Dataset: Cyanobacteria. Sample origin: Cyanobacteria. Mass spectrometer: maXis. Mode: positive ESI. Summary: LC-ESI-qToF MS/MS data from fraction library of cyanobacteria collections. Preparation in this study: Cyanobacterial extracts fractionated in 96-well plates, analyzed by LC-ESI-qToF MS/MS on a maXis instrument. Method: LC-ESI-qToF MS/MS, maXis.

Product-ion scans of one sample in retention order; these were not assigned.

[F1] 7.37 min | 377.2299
<peaks>
98.0618(3),
127.1509(2),
133.0966(2),
148.1176(2),
176.0928(2),
192.9783(2),
198.1496(2),
221.1492(2),
253.1476(2),
266.1448(2),
267.1035(2),
279.1913(2),
279.2171(2),
295.7107(3),
296.1627(2),
307.3746(3),
316.1529(2),
331.8214(2),
332.2131(2),
338.0171(3),
360.2587(1),
375.2355(3),
377.2303(100)
</peaks>

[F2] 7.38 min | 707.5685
<peaks>
348.2871(39),
349.2906(8),
350.2931(2),
377.2303(2),
378.2351(2),
382.2717(100),
383.2742(27),
384.2763(5)
</peaks>

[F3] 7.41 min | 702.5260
<peaks>
122.1008(4),
185.1546(3),
207.1074(3),
213.8698(3),
261.2034(4),
315.1593(4),
331.1438(3),
333.2296(3),
344.1186(3),
348.2863(100),
349.2884(27),
350.2933(4),
360.1361(3),
360.2910(4),
364.2446(3),
369.2411(3),
370.2421(3),
376.2399(3),
377.2288(65),
378.2359(12),
379.2385(8),
382.2719(36),
382.3420(3),
412.8822(3),
477.2023(3),
497.2563(3),
643.8370(3),
664.3397(3)
</peaks>

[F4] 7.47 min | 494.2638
<peaks>
108.0543(1),
150.0642(1),
156.9487(2),
158.9623(1),
195.1437(1),
239.1597(1),
246.0072(1),
278.2065(3),
279.1847(1),
303.0977(1),
322.6801(2),
325.8627(1),
356.1211(1),
381.3065(1),
383.2639(1),
392.6526(1),
429.1639(3),
451.1432(4),
459.2443(1),
462.2349(2),
463.1552(1),
468.1544(2),
471.1810(1),
477.2632(1),
478.6600(1),
479.2436(2),
483.2430(2),
494.2649(100)
</peaks>

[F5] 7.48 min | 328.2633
<peaks>
121.0956(5),
122.1030(6),
133.1003(5),
154.1289(5),
163.1475(6),
182.1096(5),
182.1472(5),
184.1693(8),
185.1681(5),
186.1743(6),
186.2204(5),
187.1423(8),
189.1653(5),
201.1587(5),
224.1993(5),
235.1721(5),
237.0713(5),
244.1657(5),
251.2449(5),
286.3164(6),
289.1556(4),
294.2781(100),
295.2845(40),
296.2911(5),
296.7967(5),
296.8481(6),
326.2041(5),
328.2590(11)
</peaks>

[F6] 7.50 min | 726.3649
<peaks>
226.9673(7),
233.0069(7),
250.1041(7),
345.2418(9),
348.2865(12),
383.2754(13),
473.2279(7),
491.2482(7),
501.2630(7),
505.2580(10),
506.2633(7),
544.2369(8),
545.2397(9),
546.2542(27),
547.2691(27),
548.2711(10),
561.2514(8),
573.2463(17),
574.2798(8),
574.9755(8),
579.2943(56),
580.2955(19),
581.3018(17),
605.2751(20),
639.3132(10),
640.3120(8),
666.3459(10),
726.3603(100)
</peaks>

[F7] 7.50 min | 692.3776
<peaks>
99.0458(9),
169.1064(9),
321.9082(9),
329.1656(9),
357.2198(13),
359.2168(16),
382.2659(9),
472.0294(10),
519.2697(10),
520.2694(11),
546.2642(17),
547.2625(21),
548.2768(11),
549.2678(9),
561.2598(20),
562.2534(12),
573.2564(47),
579.2958(74),
580.2949(34),
605.2727(29),
605.3302(17),
606.2844(15),
606.3264(14),
617.5421(9),
632.3559(9),
633.8463(9),
660.3550(18),
692.3770(100)
</peaks>

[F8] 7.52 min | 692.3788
<peaks>
341.2116(2),
348.2866(5),
359.2218(3),
371.2174(3),
382.2692(5),
489.2270(2),
492.2447(2),
493.2478(2),
517.2791(3),
533.3173(2),
544.2327(2),
545.2473(2),
546.2641(2),
546.3065(2),
547.2750(7),
548.2711(4),
561.2418(3),
573.2446(7),
575.2571(2),
578.2831(2),
579.2952(22),
580.3024(6),
581.3043(3),
605.2733(4),
605.3293(6),
606.3525(5),
639.0330(2),
692.3784(100)
</peaks>

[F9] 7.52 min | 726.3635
<peaks>
147.0585(10),
178.0127(10),
233.0130(10),
283.1559(10),
303.0883(9),
309.1742(15),
341.2153(18),
368.1686(11),
473.2365(10),
491.2482(13),
502.2673(10),
519.2772(17),
532.2392(16),
546.2579(22),
547.2630(18),
548.2673(26),
561.2497(10),
562.2778(13),
573.2589(18),
579.2961(64),
580.2980(38),
605.2753(20),
607.2798(10),
639.3102(19),
640.3152(24),
666.3378(22),
722.4751(11),
726.3611(100)
</peaks>

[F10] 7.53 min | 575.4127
<peaks>
105.0711(6),
181.0984(6),
193.0888(5),
226.9512(6),
233.1163(6),
249.1450(5),
321.1801(11),
322.1884(6),
331.2451(6),
344.9349(5),
395.3823(5),
413.2340(5),
413.3845(9),
414.3762(5),
444.2065(5),
453.2032(5),
453.7839(6),
485.7136(7),
531.3723(5),
532.2474(4),
538.3206(6),
553.2411(6),
555.2278(7),
573.2444(4),
573.3079(4),
573.3969(4),
575.4122(100)
</peaks>

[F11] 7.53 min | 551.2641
<peaks>
127.0297(5),
297.1781(5),
308.1776(6),
332.9789(6),
342.2307(5),
345.2122(5),
371.2321(10),
408.2582(5),
422.2278(5),
433.1972(5),
449.2123(5),
451.2406(7),
461.2649(12),
464.2020(8),
474.2618(6),
493.2035(6),
496.4842(5),
505.4693(5),
506.3154(5),
520.4935(5),
523.2726(8),
524.2661(8),
527.9715(5),
533.2525(14),
534.2496(8),
539.5034(5),
542.2946(5),
551.2628(100)
</peaks>

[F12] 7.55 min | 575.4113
<peaks>
121.9908(5),
232.0296(5),
238.1388(5),
301.9032(5),
309.6747(5),
321.1801(12),
339.1228(6),
346.6521(6),
364.1544(5),
393.2047(6),
437.1289(6),
463.1978(6),
484.7884(6),
487.1357(5),
512.8929(7),
534.2593(5),
575.4124(100)
</peaks>

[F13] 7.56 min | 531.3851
<peaks>
126.9467(8),
134.0972(7),
173.1340(7),
224.0174(7),
233.1175(6),
277.2093(6),
280.1897(7),
304.1587(7),
305.2670(7),
314.3399(10),
315.1626(6),
326.8981(7),
349.1708(6),
405.2578(8),
406.4648(10),
418.2538(10),
437.1788(7),
437.2870(8),
462.3586(7),
477.3368(8),
509.8415(9),
511.5281(7),
525.8196(6),
529.3412(6),
529.6190(9),
531.3838(100)
</peaks>

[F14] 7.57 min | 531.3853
<peaks>
157.0184(3),
164.0842(2),
181.1171(2),
209.1171(2),
255.0892(2),
275.9647(2),
315.1697(2),
342.1534(2),
348.2896(3),
362.1177(2),
378.1879(2),
379.7377(2),
399.1985(2),
434.9096(2),
455.0864(2),
460.2212(2),
463.3263(3),
465.3506(2),
469.0948(2),
476.4632(2),
502.3909(2),
508.0679(2),
508.5076(2),
523.5629(2),
523.7269(2),
528.7216(3),
529.3343(20),
531.3857(100)
</peaks>

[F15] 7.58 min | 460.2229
<peaks>
155.0254(16),
156.0289(4),
206.0128(5),
228.1502(5),
244.9748(6),
251.1185(6),
258.3195(5),
279.1870(13),
283.2061(5),
287.1823(5),
289.9399(4),
321.1836(4),
359.2262(5),
384.1876(4),
387.7733(4),
389.7039(4),
395.9365(5),
399.2264(4),
399.7356(4),
402.9693(4),
414.2179(10),
416.2214(6),
430.0793(5),
432.2407(4),
445.3523(6),
448.2046(6),
458.3536(7),
460.2224(100)
</peaks>

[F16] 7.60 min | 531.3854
<peaks>
117.0690(5),
145.1028(5),
157.0983(5),
164.0690(8),
173.0842(6),
219.1381(6),
243.9449(6),
293.2174(5),
382.2708(5),
386.8372(6),
410.3705(5),
446.2517(5),
446.3527(7),
470.8410(5),
487.3555(7),
491.3488(6),
529.3384(73),
531.3860(100)
</peaks>

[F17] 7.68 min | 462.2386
<peaks>
138.0884(7),
150.0642(8),
158.0702(8),
164.1379(8),
167.0654(8),
185.0110(6),
188.0391(11),
189.0886(8),
195.1298(7),
199.1651(9),
235.1232(8),
247.0979(7),
258.8893(7),
278.2159(9),
292.1722(8),
309.1673(8),
321.8976(7),
341.6530(12),
345.2456(6),
349.1730(6),
351.1768(6),
361.2411(5),
363.2854(6),
376.2553(7),
444.2948(9),
460.2218(11),
460.2847(7),
462.2377(100)
</peaks>

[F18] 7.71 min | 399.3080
<peaks>
91.0588(8),
105.0691(7),
107.0862(8),
133.1058(8),
138.0931(8),
142.0836(7),
144.9711(6),
148.0862(7),
150.1325(7),
163.1119(7),
163.1450(7),
196.9970(7),
199.1314(8),
202.2215(10),
214.1086(7),
254.1462(7),
263.0691(7),
303.2294(7),
338.3465(7),
343.1262(13),
351.2290(7),
354.1482(7),
354.2194(7),
371.1422(7),
379.2766(8),
396.3765(7),
397.3003(7),
399.3070(100)
</peaks>

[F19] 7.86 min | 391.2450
<peaks>
149.0282(9),
157.1033(7),
180.0581(6),
197.1311(7),
262.1795(15),
277.1366(8),
291.1934(7),
293.2065(21),
294.2238(8),
303.1620(12),
304.1574(6),
308.9819(6),
321.1670(5),
321.3016(6),
322.1798(14),
333.0444(7),
339.1891(9),
340.0950(7),
345.0090(9),
345.1809(6),
349.1731(7),
375.2368(6),
389.2334(6),
389.3738(5),
391.2436(100)
</peaks>

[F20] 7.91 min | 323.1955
<peaks>
77.9065(5),
97.0593(5),
117.0669(5),
125.0997(6),
137.1336(7),
147.1166(7),
149.0992(6),
150.0960(5),
153.0880(5),
161.1328(7),
177.1324(7),
181.1227(6),
185.1303(5),
193.1277(5),
195.1438(6),
200.0172(6),
209.1516(8),
218.1465(5),
224.1041(5),
247.2023(9),
257.1946(7),
258.1978(7),
275.2000(24),
287.2063(6),
294.3230(5),
304.2314(5),
321.2357(15),
323.1954(100)
</peaks>

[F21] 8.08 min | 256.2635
<peaks>
79.0737(2),
94.9220(2),
97.0965(2),
105.0711(3),
133.0988(2),
141.9697(3),
144.0045(2),
145.1029(2),
147.1145(2),
162.0460(2),
169.1012(2),
189.1685(3),
192.1442(2),
201.1586(2),
202.9863(2),
211.1454(2),
224.1516(2),
229.9334(2),
237.1975(2),
239.0088(2),
240.2690(2),
254.2456(2),
256.2629(100)
</peaks>

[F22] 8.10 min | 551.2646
<peaks>
117.9558(8),
144.0428(9),
167.9412(9),
275.1125(9),
293.2094(8),
342.1646(8),
368.2261(8),
381.8469(9),
419.1134(8),
433.2352(8),
435.2835(8),
451.2599(8),
459.2230(9),
460.2252(10),
461.2262(26),
476.2680(9),
489.2424(9),
495.2921(8),
508.9659(8),
519.6631(10),
523.2617(12),
524.2791(14),
526.9953(9),
533.2565(25),
534.2371(11),
548.2761(20),
549.2795(22),
551.2666(100)
</peaks>

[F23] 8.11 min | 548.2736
<peaks>
95.0520(13),
131.0472(13),
224.1248(14),
231.1241(15),
292.1586(15),
293.2096(20),
359.1585(14),
370.1650(19),
450.2382(19),
459.2144(14),
461.2297(20),
463.2123(24),
464.2138(14),
476.2522(14),
492.3907(13),
494.2739(20),
496.2715(19),
523.2784(16),
526.9980(15),
527.5099(16),
527.9774(15),
528.9869(13),
533.2510(52),
533.3727(13),
545.3691(33),
545.4093(14),
546.3710(22),
548.2746(100)
</peaks>

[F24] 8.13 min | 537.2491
<peaks>
107.9654(2),
150.0959(3),
210.0191(3),
217.1246(3),
232.0965(3),
263.2209(3),
327.1971(3),
330.9012(3),
365.2532(3),
408.2305(4),
409.2340(3),
415.2718(3),
421.1992(3),
427.1993(3),
437.2317(3),
441.4885(3),
449.1943(7),
450.1915(6),
481.2618(3),
483.2660(4),
492.2494(3),
509.2502(12),
510.2506(6),
511.0244(3),
519.2487(3),
535.2325(7),
535.3290(5),
537.2484(100)
</peaks>

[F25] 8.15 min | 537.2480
<peaks>
63.9632(4),
135.0735(3),
163.1221(3),
223.1040(3),
235.1309(3),
271.0769(3),
301.1362(3),
311.1864(3),
327.2079(4),
344.2220(3),
382.0647(3),
435.2169(4),
436.2240(4),
449.1974(6),
450.1986(6),
462.8469(3),
467.8057(3),
471.1824(3),
481.2603(5),
498.4930(4),
508.1958(4),
509.2529(12),
510.2529(3),
533.8463(3),
534.3677(3),
535.2323(7),
535.3550(6),
537.2489(100)
</peaks>

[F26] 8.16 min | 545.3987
<peaks>
142.9365(7),
155.0867(7),
201.0949(5),
201.8905(6),
327.9499(6),
343.2258(7),
348.2477(8),
403.0015(9),
474.4715(9),
480.4601(8),
489.4934(6),
489.9911(10),
493.2503(7),
498.4944(8),
498.9872(9),
504.1057(6),
507.4946(6),
507.9920(6),
509.4375(6),
521.2485(6),
539.2125(7),
543.1336(5),
543.3986(9),
545.4001(100)
</peaks>

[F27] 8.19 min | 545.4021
<peaks>
144.0954(10),
204.1393(8),
217.0250(8),
229.1526(8),
237.1357(8),
240.9112(8),
245.0343(9),
248.1409(11),
278.2079(8),
307.1445(10),
331.9811(8),
390.2034(8),
410.1490(8),
420.2335(24),
421.2378(12),
427.2200(9),
433.1934(10),
443.4814(8),
470.1807(11),
477.3459(8),
480.9707(10),
493.2674(16),
498.9948(9),
499.3624(9),
500.9871(8),
507.5167(10),
521.2561(9),
545.3994(100)
</peaks>

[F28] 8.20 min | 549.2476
<peaks>
179.1353(7),
249.1515(8),
253.1668(7),
275.1160(7),
293.1832(7),
294.1796(7),
297.1673(7),
299.1950(25),
311.1901(9),
329.2074(7),
344.1890(7),
374.7206(8),
390.2507(7),
421.2351(11),
422.2278(8),
423.2513(7),
433.1992(20),
434.2063(7),
447.1998(8),
448.2116(8),
476.2596(7),
493.2554(26),
521.2562(17),
522.2538(10),
523.2648(10),
546.4045(12),
547.4086(14),
549.2498(100)
</peaks>

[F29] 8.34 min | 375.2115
<peaks>
145.1028(9),
210.0103(8),
217.2037(6),
220.9331(6),
232.1024(6),
245.9821(6),
290.6805(9),
292.1721(7),
304.7144(7),
307.1024(6),
307.2233(100),
307.9103(4),
308.2293(36),
309.2307(8),
315.1663(6),
329.2450(5),
332.2747(6),
373.2077(8),
373.2923(5)
</peaks>

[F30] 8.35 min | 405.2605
<peaks>
132.9863(7),
149.0224(6),
173.1051(6),
193.1192(8),
209.0192(7),
229.1132(6),
237.0803(7),
271.0865(6),
292.2639(5),
293.1798(6),
307.1825(7),
307.2250(96),
308.2263(12),
308.2614(7),
347.2174(6),
349.1653(7),
361.2585(7),
364.2912(6),
381.2090(8),
402.2737(5),
403.2912(7),
405.2595(100)
</peaks>
